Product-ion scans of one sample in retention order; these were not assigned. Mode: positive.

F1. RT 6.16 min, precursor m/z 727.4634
"m/z","intensity"
"108.0912","7"
"138.0939","7"
"219.1647","6"
"226.9523","6"
"227.1285","6"
"229.1213","6"
"234.1247","6"
"235.0910","7"
"245.1372","6"
"287.0903","6"
"291.0049","6"
"312.2506","6"
"320.0599","7"
"361.2073","7"
"398.9020","6"
"441.2468","8"
"445.1767","8"
"464.2636","6"
"627.5226","7"
"632.2075","7"
"669.4944","8"
"683.0482","7"
"686.1202","6"
"688.2383","9"
"692.2386","6"
"725.8910","6"
"725.9364","6"
"727.4590","100"

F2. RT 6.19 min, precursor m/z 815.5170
"m/z","intensity"
"130.0390","8"
"152.0913","8"
"188.1131","9"
"214.0768","9"
"231.1437","9"
"309.2612","9"
"338.1413","9"
"382.0362","9"
"397.1585","9"
"400.1584","8"
"439.0293","8"
"463.7400","11"
"478.1424","9"
"493.2997","8"
"549.3738","8"
"559.1940","9"
"590.8637","8"
"624.4596","8"
"637.3860","8"
"692.0538","9"
"730.4008","8"
"741.9667","9"
"766.1254","9"
"783.9705","8"
"801.1194","10"
"807.8364","9"
"813.6274","8"
"815.5098","100"

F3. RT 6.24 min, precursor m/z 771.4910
"m/z","intensity"
"164.0007","3"
"185.0795","3"
"225.9512","4"
"270.9857","3"
"292.9226","3"
"383.2122","3"
"384.1243","3"
"421.1192","3"
"436.2196","3"
"492.6905","4"
"515.7789","4"
"542.3443","3"
"558.1738","3"
"559.3264","3"
"577.2346","3"
"678.7067","4"
"688.4260","3"
"693.3954","3"
"697.7307","3"
"709.6932","4"
"713.2656","3"
"721.3618","3"
"727.8115","3"
"728.3216","3"
"741.3929","3"
"749.8102","3"
"751.3532","3"
"771.4859","100"

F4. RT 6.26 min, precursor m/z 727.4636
"m/z","intensity"
"134.9987","1"
"136.9224","1"
"156.1381","1"
"182.0060","2"
"201.0927","1"
"230.1163","1"
"239.2312","1"
"247.1134","1"
"271.1658","1"
"274.1462","1"
"318.1755","1"
"371.1576","1"
"375.3407","1"
"383.1809","1"
"407.1837","1"
"465.3102","1"
"481.7963","1"
"498.2229","1"
"534.0662","1"
"567.2611","1"
"623.6646","1"
"641.3631","3"
"655.3548","1"
"714.3287","1"
"723.4977","2"
"724.5273","1"
"724.8115","1"
"727.4589","100"

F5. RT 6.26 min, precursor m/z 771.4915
"m/z","intensity"
"156.0734","3"
"158.9557","3"
"183.1057","4"
"190.1275","4"
"199.0969","3"
"217.0455","3"
"239.2312","3"
"244.1224","3"
"248.2158","4"
"301.1401","3"
"305.2081","3"
"323.0966","3"
"344.8752","4"
"371.1682","6"
"384.2178","3"
"422.2347","3"
"503.7061","3"
"516.1268","3"
"517.3076","3"
"624.3904","4"
"642.1331","3"
"653.3873","4"
"655.9129","4"
"747.3761","4"
"767.4565","4"
"768.4555","5"
"769.4477","3"
"771.4858","100"

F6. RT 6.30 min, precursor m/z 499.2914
"m/z","intensity"
"136.9223","8"
"158.9687","7"
"186.9985","7"
"190.1028","7"
"191.1414","7"
"221.1073","7"
"226.9489","7"
"243.1624","7"
"253.1404","10"
"273.6949","8"
"291.2326","7"
"302.1562","8"
"320.0204","7"
"323.2647","7"
"324.9199","7"
"341.2187","7"
"350.0987","8"
"359.2091","7"
"374.1925","7"
"426.1818","9"
"426.3338","8"
"435.7249","8"
"456.2057","15"
"482.7271","10"
"485.3498","26"
"489.7438","9"
"496.3167","8"
"499.2859","100"

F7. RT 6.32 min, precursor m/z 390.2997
"m/z","intensity"
"149.0244","6"
"212.9572","6"
"216.0994","7"
"236.2053","6"
"239.0740","7"
"263.1768","7"
"297.1918","8"
"313.1756","6"
"317.1076","6"
"328.1814","6"
"346.2807","6"
"349.1790","9"
"352.0072","5"
"352.1976","5"
"357.2131","4"
"373.2267","9"
"375.7761","6"
"380.2528","8"
"388.1792","11"
"390.2964","100"

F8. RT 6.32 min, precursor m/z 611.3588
"m/z","intensity"
"142.9390","8"
"189.1653","8"
"213.0908","8"
"241.1092","8"
"243.1840","8"
"244.0164","14"
"259.1227","10"
"260.9796","8"
"264.1494","8"
"274.1097","8"
"278.1176","9"
"296.9414","8"
"301.1468","14"
"321.2603","8"
"327.1440","8"
"350.1987","9"
"371.2033","8"
"479.2047","9"
"489.2768","8"
"491.4582","10"
"508.6037","10"
"523.0441","9"
"565.1107","10"
"595.7012","8"
"601.8223","8"
"603.2927","9"
"608.3865","15"
"611.3567","100"

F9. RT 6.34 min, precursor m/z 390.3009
"m/z","intensity"
"71.9870","5"
"135.0518","3"
"149.0223","2"
"150.0294","5"
"207.0282","4"
"221.0510","4"
"232.9230","4"
"234.1426","3"
"257.0433","4"
"267.0814","3"
"279.9059","4"
"282.9005","4"
"320.9536","4"
"339.1886","4"
"351.1937","6"
"375.3056","4"
"383.2662","4"
"386.2133","3"
"390.2963","100"

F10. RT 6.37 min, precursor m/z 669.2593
"m/z","intensity"
"481.2256","3"
"489.2081","4"
"493.2185","3"
"497.2240","4"
"511.2322","5"
"518.1918","5"
"522.2211","3"
"533.2124","4"
"535.1963","4"
"537.2457","4"
"538.2357","4"
"539.2303","10"
"552.2332","4"
"553.2411","27"
"554.2476","19"
"555.2488","5"
"556.2451","5"
"564.2241","4"
"565.2403","8"
"567.2239","19"
"568.2226","11"
"569.2341","3"
"580.2213","4"
"582.2454","40"
"583.2519","11"
"584.2542","5"
"667.2415","13"
"669.2563","100"

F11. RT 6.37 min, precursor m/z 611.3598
"m/z","intensity"
"187.1319","5"
"189.0482","4"
"197.1333","4"
"201.1210","4"
"233.0712","6"
"242.0126","4"
"275.0795","3"
"288.0316","3"
"323.1574","3"
"328.6902","5"
"340.1536","3"
"348.1165","3"
"366.1940","3"
"373.2885","3"
"403.3538","3"
"467.1320","4"
"476.8077","3"
"529.3397","3"
"567.3088","3"
"582.0064","3"
"591.5470","3"
"608.3356","4"
"608.3973","3"
"608.4415","4"
"608.7654","3"
"609.3692","3"
"609.7282","3"
"611.3546","100"

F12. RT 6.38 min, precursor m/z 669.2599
"m/z","intensity"
"495.2436","2"
"505.2143","3"
"507.2258","3"
"511.2381","3"
"518.1950","5"
"523.2311","5"
"533.2173","6"
"534.2078","4"
"537.2420","4"
"538.2170","4"
"538.2516","2"
"539.2251","6"
"540.2274","5"
"553.2414","21"
"554.2476","10"
"555.2523","4"
"565.2412","8"
"566.2493","5"
"567.2238","28"
"568.2264","14"
"582.2454","44"
"583.2501","10"
"584.2485","5"
"609.2276","4"
"654.2338","5"
"667.2394","6"
"667.4042","3"
"669.2549","100"

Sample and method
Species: Cyanobacteria
Instrument: maXis
Preparation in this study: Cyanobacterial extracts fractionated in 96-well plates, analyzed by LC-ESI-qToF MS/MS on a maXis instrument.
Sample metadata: method: LC-ESI-qToF MS/MS, maXis
Study: Cyanobacteria
